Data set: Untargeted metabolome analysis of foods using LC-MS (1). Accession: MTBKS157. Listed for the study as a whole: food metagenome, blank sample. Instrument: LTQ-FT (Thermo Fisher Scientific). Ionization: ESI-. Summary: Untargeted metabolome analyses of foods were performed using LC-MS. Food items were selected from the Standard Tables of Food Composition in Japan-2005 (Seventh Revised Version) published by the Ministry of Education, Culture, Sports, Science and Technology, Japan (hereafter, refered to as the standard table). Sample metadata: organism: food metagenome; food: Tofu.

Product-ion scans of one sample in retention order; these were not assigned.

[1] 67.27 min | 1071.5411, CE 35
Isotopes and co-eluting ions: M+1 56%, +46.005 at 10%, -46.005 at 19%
415.914:22 595.553:31 654.660:22 711.507:23 831.821:31 929.890:50 955.801:13 957.500:38 965.641:17 967.638:100 983.513:82 995.491:27 1007.501:23 1009.506:28 1027.193:31 1029.424:17 1039.487:19 1053.728:87

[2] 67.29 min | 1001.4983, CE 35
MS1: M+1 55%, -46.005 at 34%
525.134:25 526.647:34 597.285:29 616.112:10 617.660:9 631.562:15 637.515:14 734.611:20 778.671:15 896.634:76 897.509:39 941.625:55 955.511:10 957.804:31 959.616:100 965.751:16 982.307:23 983.821:36

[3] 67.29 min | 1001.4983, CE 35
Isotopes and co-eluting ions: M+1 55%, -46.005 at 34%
460.208:53 484.064:32 508.123:100 526.576:56 599.700:24 634.569:52 720.199:63 736.651:28 897.630:22 912.567:57 942.481:48 958.024:62 960.338:25 960.944:36 964.301:64 966.708:86 984.698:41

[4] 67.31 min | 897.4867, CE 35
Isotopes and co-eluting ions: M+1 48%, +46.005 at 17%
437.467:14 457.447:30 525.376:31 553.612:8 571.416:4 615.429:29 703.475:20 747.648:7 765.543:34 879.483:100

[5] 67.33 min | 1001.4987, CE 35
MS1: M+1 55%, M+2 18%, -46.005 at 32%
439.742:22 524.112:5 526.520:41 617.792:10 669.413:33 733.376:8 797.019:17 797.973:10 895.438:11 897.626:100 941.694:18 957.544:50 959.523:19 965.430:96 983.379:16

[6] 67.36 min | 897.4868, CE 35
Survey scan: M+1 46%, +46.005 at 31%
437.425:17 457.519:27 525.557:26 553.583:4 597.408:15 615.587:31 703.476:22 721.597:4 747.561:5 765.611:33 879.487:100

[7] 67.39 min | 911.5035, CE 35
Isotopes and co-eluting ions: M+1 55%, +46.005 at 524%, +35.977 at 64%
425.379:4 437.526:13 455.275:4 457.462:29 497.597:4 525.556:32 553.439:7 597.369:8 615.559:62 703.562:25 721.402:6 765.578:12 849.417:32 893.444:100

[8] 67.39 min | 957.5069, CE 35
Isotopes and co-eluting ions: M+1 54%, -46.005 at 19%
440.377:17 503.090:25 525.418:46 582.600:55 599.414:17 617.779:39 702.426:42 711.668:35 734.977:24 735.734:21 779.733:18 794.573:15 797.669:47 847.498:35 848.474:100 887.077:34 897.481:23 941.746:13

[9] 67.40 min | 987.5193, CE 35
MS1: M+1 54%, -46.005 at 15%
459.531:16 555.470:14 618.502:11 654.988:11 660.776:10 723.545:12 768.631:24 840.722:38 857.478:11 858.511:9 884.066:12 898.889:70 911.644:100 913.560:85 924.454:22 926.555:12 951.454:16 955.351:19

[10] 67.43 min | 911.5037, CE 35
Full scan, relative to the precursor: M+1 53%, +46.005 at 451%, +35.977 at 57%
276.891:4 425.468:5 437.425:26 455.294:6 457.520:39 525.568:24 553.654:4 597.352:8 615.499:77 703.467:28 765.732:8 849.620:37 893.494:100

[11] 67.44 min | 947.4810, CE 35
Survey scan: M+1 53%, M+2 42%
483.145:100 681.293:38 884.636:44

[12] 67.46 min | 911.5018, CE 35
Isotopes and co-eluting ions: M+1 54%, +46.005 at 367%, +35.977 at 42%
425.473:6 453.115:4 457.464:41 479.558:6 525.465:42 571.536:11 597.351:11 615.529:87 633.448:7 703.531:20 721.147:5 747.581:6 765.544:16 849.542:59 892.947:4 893.577:100

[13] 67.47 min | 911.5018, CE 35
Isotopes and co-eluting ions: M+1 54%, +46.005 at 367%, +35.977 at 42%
437.322:19 438.489:6 457.315:39 458.480:14 525.484:31 526.474:23 554.502:6 615.479:78 616.496:49 703.529:31 704.474:24 722.496:7 765.716:7 766.505:8 849.529:33 850.546:28 893.495:89 894.494:100

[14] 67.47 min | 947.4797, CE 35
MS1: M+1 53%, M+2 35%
911.520:100

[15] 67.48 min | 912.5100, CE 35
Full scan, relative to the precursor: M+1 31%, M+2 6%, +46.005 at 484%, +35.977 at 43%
437.440:19 457.457:36 458.358:15 525.529:42 526.444:23 553.426:12 597.375:13 598.419:15 615.462:95 616.478:62 703.401:25 704.530:21 765.524:22 766.549:17 849.511:43 850.481:35 893.489:100 894.600:96

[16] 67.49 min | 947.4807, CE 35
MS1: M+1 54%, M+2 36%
794.772:6 911.732:100

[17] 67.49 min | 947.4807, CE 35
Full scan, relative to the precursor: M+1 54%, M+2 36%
782.344:100

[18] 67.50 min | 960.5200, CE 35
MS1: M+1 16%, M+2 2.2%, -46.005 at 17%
282.142:22 540.887:18 566.526:53 567.487:17 714.627:20 724.622:69 725.236:17 742.645:15 752.397:57 784.436:41 815.612:87 828.461:13 848.328:89 849.427:16 916.486:100

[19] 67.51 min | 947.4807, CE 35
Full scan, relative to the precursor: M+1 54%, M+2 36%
653.512:100 715.401:5 739.371:8 769.483:4 779.457:4 797.182:12 803.697:17

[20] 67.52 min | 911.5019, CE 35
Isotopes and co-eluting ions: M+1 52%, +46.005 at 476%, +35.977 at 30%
434.871:7 437.443:15 438.432:8 457.475:38 458.498:21 525.594:39 526.576:21 597.569:8 615.486:76 616.457:90 703.380:25 704.507:28 765.496:24 766.637:14 849.520:40 850.599:39 893.469:71 894.504:100

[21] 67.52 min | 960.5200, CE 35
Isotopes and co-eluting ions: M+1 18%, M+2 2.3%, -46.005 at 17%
524.292:100 525.541:40 532.590:33 540.275:16 578.320:23 580.836:49 595.205:42 660.360:19 678.561:30 724.356:20 752.429:20 814.384:49 847.929:27 848.660:74 849.489:34 894.179:21 899.049:26

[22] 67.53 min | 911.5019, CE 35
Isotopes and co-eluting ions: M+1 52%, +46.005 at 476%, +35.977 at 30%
437.504:11 438.519:10 457.412:19 458.471:25 525.584:14 526.425:20 527.510:11 598.459:10 615.510:27 616.471:56 617.569:24 704.479:22 705.472:11 766.680:10 850.524:33 851.527:18 894.491:100 895.551:60

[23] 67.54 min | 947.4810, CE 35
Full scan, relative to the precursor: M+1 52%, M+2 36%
653.333:100 769.561:10 803.426:25 911.503:22

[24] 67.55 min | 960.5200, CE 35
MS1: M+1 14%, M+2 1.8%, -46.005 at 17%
343.907:7 426.826:16 541.436:19 566.361:15 581.517:100 610.806:6 705.844:5 724.577:24 725.246:11 752.659:74 812.051:12 814.276:13 822.363:18 848.434:72 849.471:5

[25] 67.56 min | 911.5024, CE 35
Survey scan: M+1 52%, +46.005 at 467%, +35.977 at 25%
437.386:9 438.474:11 458.481:20 525.540:16 526.475:18 527.596:6 598.414:10 615.697:27 616.492:64 617.597:27 704.501:19 705.487:7 766.579:16 767.481:13 850.478:32 851.536:13 894.521:100 895.503:41

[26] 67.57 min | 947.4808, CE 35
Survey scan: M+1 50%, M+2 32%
653.448:100 713.566:14 715.563:5 803.311:16

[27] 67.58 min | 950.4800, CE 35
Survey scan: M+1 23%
318.095:11 654.142:100 654.747:47 684.602:14 714.578:14 740.592:47 786.225:21 804.449:86 912.793:89

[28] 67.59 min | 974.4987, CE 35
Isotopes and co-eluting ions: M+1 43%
612.058:35 740.465:77 913.690:45 915.467:33 928.484:100

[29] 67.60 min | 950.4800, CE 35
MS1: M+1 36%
654.445:100 798.461:25 804.504:38 920.814:13 930.155:31

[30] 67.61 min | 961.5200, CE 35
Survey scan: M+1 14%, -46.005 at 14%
279.161:10 385.135:34 479.688:98 503.288:26 525.614:17 541.769:11 595.948:24 621.432:20 667.481:35 725.082:27 787.503:26 815.494:36 848.393:49 849.560:100 850.869:24 917.784:34

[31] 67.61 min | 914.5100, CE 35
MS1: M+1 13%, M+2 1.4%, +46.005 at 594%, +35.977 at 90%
457.552:15 458.516:12 459.456:12 525.574:11 526.575:16 527.517:11 615.480:10 616.524:24 617.467:51 618.383:20 705.379:16 706.576:12 723.480:9 767.570:10 851.468:26 852.503:20 895.503:100 896.474:50

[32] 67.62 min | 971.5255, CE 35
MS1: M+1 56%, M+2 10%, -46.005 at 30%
675.275:100 788.453:40 909.536:73

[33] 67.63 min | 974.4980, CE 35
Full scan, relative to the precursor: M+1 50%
678.733:56 738.029:34 800.443:34 862.560:100 957.503:96

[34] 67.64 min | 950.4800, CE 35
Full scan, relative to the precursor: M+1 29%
756.623:44 804.665:100

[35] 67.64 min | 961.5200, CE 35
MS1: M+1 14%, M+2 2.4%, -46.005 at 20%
390.031:14 502.328:13 522.354:21 540.526:30 594.399:33 637.485:12 680.527:14 725.494:41 786.388:15 809.603:12 815.776:12 847.859:17 848.555:100 849.594:60 911.459:37 916.497:13 917.419:15 925.792:19

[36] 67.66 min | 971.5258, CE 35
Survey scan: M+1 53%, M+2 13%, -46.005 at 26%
539.499:100

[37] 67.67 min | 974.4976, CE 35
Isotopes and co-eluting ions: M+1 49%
631.439:23 707.964:91 862.486:100

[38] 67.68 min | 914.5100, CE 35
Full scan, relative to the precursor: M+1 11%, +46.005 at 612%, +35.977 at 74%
438.441:8 457.386:9 458.455:18 459.414:15 526.495:15 527.589:16 599.336:7 615.537:20 616.617:45 617.493:46 618.527:9 704.494:8 705.479:23 767.477:11 851.502:31 852.579:12 895.447:100 896.580:45

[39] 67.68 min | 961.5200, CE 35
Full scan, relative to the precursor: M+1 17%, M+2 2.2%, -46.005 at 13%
338.196:26 540.503:57 567.814:26 592.243:64 594.665:82 601.951:35 680.546:76 697.219:100 699.320:37 722.427:94 724.352:57 752.433:85 785.615:78 848.436:78 849.490:94 850.762:34 898.548:50 899.221:57

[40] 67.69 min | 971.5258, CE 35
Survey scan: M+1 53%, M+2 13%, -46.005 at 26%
459.035:38 469.526:69 748.422:100 909.703:80 927.462:26

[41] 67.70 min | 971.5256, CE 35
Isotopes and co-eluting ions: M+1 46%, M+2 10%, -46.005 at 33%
539.796:100 675.415:61

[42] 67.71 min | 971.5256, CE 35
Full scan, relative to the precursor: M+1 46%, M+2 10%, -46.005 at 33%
785.496:100

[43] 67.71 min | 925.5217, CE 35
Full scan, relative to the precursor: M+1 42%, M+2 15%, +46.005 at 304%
439.530:20 441.408:14 509.504:100 537.542:6 581.444:25 599.435:12 717.467:18 779.482:10 821.467:6 863.567:26 907.468:72

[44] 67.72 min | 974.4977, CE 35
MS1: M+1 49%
541.498:69 957.421:100

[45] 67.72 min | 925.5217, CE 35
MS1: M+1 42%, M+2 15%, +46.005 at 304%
439.461:33 441.479:22 509.434:100 510.586:96 537.428:7 538.659:6 581.313:34 582.458:22 599.444:16 600.448:9 717.485:11 718.501:18 779.497:6 780.664:13 863.473:18 864.511:31 907.552:81 908.521:85

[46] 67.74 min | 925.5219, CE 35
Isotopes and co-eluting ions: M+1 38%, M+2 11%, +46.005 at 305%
439.505:19 441.542:14 509.557:100 581.421:28 599.459:11 717.457:15 779.512:13 821.532:5 863.418:28 907.458:69

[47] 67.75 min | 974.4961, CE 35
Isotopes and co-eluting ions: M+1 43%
722.291:52 769.565:100

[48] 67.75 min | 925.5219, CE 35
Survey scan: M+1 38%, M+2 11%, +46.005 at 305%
439.409:19 440.416:13 441.527:14 442.531:9 509.524:100 510.541:68 581.402:29 582.351:18 599.478:13 600.623:8 717.513:20 718.604:12 779.465:9 780.608:9 863.482:23 864.552:24 907.457:61 908.519:59

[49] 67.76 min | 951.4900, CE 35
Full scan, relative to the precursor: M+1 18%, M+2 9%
335.149:20 655.311:100 889.455:84 913.468:100

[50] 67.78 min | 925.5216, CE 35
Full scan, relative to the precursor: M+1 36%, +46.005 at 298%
439.426:16 441.479:13 509.446:100 537.462:7 581.317:21 599.469:11 717.506:17 779.466:8 863.567:18 907.466:57

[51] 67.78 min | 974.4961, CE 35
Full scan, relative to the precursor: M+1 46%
709.596:100 815.460:16 863.398:32 922.070:21 955.876:34

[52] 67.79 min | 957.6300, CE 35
875.043:100 939.425:40

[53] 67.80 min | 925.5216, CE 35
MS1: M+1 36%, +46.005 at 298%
440.516:16 441.493:19 442.472:6 509.452:100 510.441:54 537.458:8 581.344:30 582.346:17 599.499:13 600.525:6 717.470:13 718.517:13 779.485:10 780.547:7 863.532:22 864.572:21 907.447:52 908.539:57

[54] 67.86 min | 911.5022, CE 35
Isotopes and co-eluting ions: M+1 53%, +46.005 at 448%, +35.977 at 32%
425.458:4 437.387:25 457.397:42 479.248:4 525.568:29 527.429:5 597.064:7 597.668:9 615.516:93 703.466:30 721.470:7 747.501:7 765.720:13 849.570:42 893.518:100

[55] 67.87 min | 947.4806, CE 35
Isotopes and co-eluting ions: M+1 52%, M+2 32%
911.608:100

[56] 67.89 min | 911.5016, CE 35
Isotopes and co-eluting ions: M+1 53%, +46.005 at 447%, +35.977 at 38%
437.367:22 525.470:27 553.470:6 571.429:8 597.266:8 615.563:89 703.489:19 721.422:6 747.729:5 765.391:20 849.562:36 867.739:7 893.587:100

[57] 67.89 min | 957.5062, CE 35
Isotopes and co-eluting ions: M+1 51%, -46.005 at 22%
392.347:47 457.263:54 633.321:80 666.844:58 724.400:60 735.445:52 745.607:20 777.595:74 796.795:18 848.484:100 897.617:34 902.341:39 939.974:34 941.360:34 942.673:50

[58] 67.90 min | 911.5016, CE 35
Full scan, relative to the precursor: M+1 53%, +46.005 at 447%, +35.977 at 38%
437.439:18 438.412:10 457.482:33 458.395:23 497.411:10 525.503:28 526.610:10 598.435:10 615.468:56 616.468:65 703.300:31 704.424:24 765.678:14 766.507:19 849.483:35 850.480:34 893.596:100 894.593:79

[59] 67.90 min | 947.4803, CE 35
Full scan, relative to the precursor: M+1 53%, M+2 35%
911.478:100

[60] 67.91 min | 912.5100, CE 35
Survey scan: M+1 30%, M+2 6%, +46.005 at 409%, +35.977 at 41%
457.481:35 458.436:16 525.478:32 526.568:15 597.307:11 598.296:10 615.491:78 616.612:50 703.334:40 704.516:25 721.488:9 722.412:9 748.506:9 766.617:15 849.568:28 850.576:21 893.539:93 894.560:100

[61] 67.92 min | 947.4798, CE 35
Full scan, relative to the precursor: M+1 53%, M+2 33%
911.475:100

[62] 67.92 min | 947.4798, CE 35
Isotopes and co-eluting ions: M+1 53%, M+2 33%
911.629:28 912.557:100

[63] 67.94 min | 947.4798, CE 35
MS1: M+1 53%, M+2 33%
653.442:11 911.482:100 913.581:72

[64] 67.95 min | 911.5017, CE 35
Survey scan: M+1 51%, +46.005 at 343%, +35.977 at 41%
437.440:16 438.461:14 457.419:51 458.518:28 525.531:23 526.478:12 597.474:10 598.360:8 615.465:80 616.531:69 703.419:29 704.544:25 765.431:15 766.588:15 849.560:36 850.634:31 893.479:96 894.594:100

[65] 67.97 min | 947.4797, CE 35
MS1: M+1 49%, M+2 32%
802.350:9 912.502:100 919.745:4

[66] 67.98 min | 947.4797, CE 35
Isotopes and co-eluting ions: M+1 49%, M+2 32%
330.912:29 653.635:100 759.605:19 803.405:73 877.281:16 911.221:22 913.376:22 914.158:17

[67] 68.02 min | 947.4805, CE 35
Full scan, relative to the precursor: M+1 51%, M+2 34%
419.452:50 578.508:100 743.742:44 884.757:54 905.270:42 911.580:57 930.588:39

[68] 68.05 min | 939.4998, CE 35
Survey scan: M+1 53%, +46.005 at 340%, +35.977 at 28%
407.367:18 435.472:16 436.393:16 455.414:37 456.501:22 523.450:73 524.512:35 595.339:29 613.418:49 614.425:29 731.402:29 732.467:20 793.498:29 794.465:23 877.510:25 878.537:22 921.475:96 922.461:100

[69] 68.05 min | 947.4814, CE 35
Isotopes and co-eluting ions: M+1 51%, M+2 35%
391.099:10 445.085:7 606.779:13 623.736:18 653.331:100 760.740:25 797.945:6 803.494:37 888.703:31 906.305:14

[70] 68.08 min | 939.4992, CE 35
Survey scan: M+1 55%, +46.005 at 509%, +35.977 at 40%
407.432:7 435.410:16 455.401:36 465.286:5 523.525:41 569.292:5 595.395:19 613.424:34 731.468:29 749.472:5 793.619:24 877.464:20 921.543:100

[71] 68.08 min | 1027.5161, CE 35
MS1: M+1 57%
596.978:27 611.583:19 615.509:24 913.551:24 965.812:73 983.375:100 1007.614:81

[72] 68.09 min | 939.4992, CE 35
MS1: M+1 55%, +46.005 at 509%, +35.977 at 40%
407.435:15 408.488:18 436.463:17 455.338:41 456.518:32 523.518:56 524.585:29 595.382:25 613.477:58 614.579:28 731.388:32 732.481:18 793.523:39 794.607:25 877.484:24 878.482:25 921.535:100 922.469:96

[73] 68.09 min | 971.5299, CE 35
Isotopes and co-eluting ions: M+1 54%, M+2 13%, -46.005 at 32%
453.269:24 457.520:15 471.341:36 603.829:50 707.576:21 747.452:27 787.658:33 789.453:22 809.537:39 815.186:22 842.441:44 900.739:37 909.220:100 909.909:23 911.678:50 913.483:36 933.720:40 953.569:81

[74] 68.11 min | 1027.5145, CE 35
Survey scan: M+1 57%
641.692:24 683.291:49 715.377:17 861.312:24 911.492:22 952.008:28 981.660:100
